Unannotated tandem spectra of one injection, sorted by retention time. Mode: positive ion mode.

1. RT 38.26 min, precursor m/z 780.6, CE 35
above 30% of base peak: 595.5 518.4 500.6 520.3 502.6 453.4 501.3 499.5 237.3 745.5

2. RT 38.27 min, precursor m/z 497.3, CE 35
below 10%: 327.4 243.2
10-30%: 443.4 461.3 261.3 369.3 351.3 336.3
above 30% of base peak: 335.3 479.2

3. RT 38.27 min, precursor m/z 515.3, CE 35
below 10%: 261.3 479.2 354.1 405.3 243.4
10-30%: 353.3 335.3 419.4 461.4
above 30% of base peak: 497.3

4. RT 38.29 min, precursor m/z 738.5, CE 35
above 30% of base peak: 597.4 598.5

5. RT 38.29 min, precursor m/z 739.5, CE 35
below 10%: 599.6
above 30% of base peak: 597.5 598.5

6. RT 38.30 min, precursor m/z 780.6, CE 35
10-30%: 414.6 631.5 596.6 763.2
above 30% of base peak: 595.4 502.5 500.2 520.3 501.4 503.5

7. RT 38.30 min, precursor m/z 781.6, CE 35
10-30%: 710.0 266.0
above 30% of base peak: 500.5 595.5 518.3 670.6 382.1 502.8 501.9 602.6

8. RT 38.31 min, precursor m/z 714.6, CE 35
10-30%: 534.4 574.6
above 30% of base peak: 696.4 573.5

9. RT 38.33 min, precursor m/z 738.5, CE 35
above 30% of base peak: 597.4 598.5

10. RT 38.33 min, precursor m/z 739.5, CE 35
below 10%: 599.6
above 30% of base peak: 597.5 598.5

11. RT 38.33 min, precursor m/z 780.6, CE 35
10-30%: 601.5 359.6
above 30% of base peak: 595.4 502.2 500.4 752.5 669.4 689.7 596.5 520.4

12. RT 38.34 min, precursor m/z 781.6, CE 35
10-30%: 310.3
above 30% of base peak: 595.5 500.1 596.4 502.4 597.4 743.3 335.1 503.4 601.7

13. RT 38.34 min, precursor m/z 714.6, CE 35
10-30%: 574.6 534.4
above 30% of base peak: 696.4 573.5

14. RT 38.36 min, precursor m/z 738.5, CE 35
above 30% of base peak: 597.4 598.5

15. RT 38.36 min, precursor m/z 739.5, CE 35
below 10%: 599.5
above 30% of base peak: 597.5 598.5

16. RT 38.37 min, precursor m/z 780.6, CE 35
10-30%: 733.0 596.4 624.6 639.8
above 30% of base peak: 500.4 595.4 501.7 518.4 502.5 495.4

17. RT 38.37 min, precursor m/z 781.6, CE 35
10-30%: 607.1 686.3
above 30% of base peak: 500.3 519.5 595.9 291.3 764.6 503.5 601.4 618.7

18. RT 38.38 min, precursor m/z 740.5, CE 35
10-30%: 599.5
above 30% of base peak: 597.5 598.5

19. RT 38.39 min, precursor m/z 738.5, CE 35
above 30% of base peak: 597.5 598.5

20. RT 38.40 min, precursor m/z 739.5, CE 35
below 10%: 599.5
above 30% of base peak: 597.5 598.5

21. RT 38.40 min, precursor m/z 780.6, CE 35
above 30% of base peak: 500.4 619.0 553.7 502.4 596.7 640.0 629.8 667.4 614.4 503.3

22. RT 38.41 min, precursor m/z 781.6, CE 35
10-30%: 667.4
above 30% of base peak: 595.7 500.4 553.8 763.2 597.5 596.5 600.4 235.1 518.6

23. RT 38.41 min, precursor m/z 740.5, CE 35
10-30%: 599.5
above 30% of base peak: 597.5 598.4

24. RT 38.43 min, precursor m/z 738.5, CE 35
above 30% of base peak: 597.5 598.5

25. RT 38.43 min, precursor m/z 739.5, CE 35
below 10%: 599.5
above 30% of base peak: 597.4 598.5

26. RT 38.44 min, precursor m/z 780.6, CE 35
above 30% of base peak: 595.5 502.3 500.4 601.4 760.5 666.7 352.5 501.4 598.5 724.6

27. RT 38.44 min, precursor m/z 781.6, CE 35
10-30%: 596.4 601.4 689.6 518.5 762.7 707.9 502.5
above 30% of base peak: 595.5 500.5 520.3

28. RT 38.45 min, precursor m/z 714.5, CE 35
10-30%: 574.5 534.5
above 30% of base peak: 696.4 573.5

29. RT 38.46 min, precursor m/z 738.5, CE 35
10-30%: 598.5
above 30% of base peak: 597.5

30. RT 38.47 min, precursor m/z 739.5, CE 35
below 10%: 599.5
above 30% of base peak: 597.5 598.5

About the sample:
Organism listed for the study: Glycine max
Instrument: LTQ-FT (Thermo Fisher Scientific)
Sample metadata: tissue: green seed; cultivar: Tanbakuro; organism: Glycine max
Title: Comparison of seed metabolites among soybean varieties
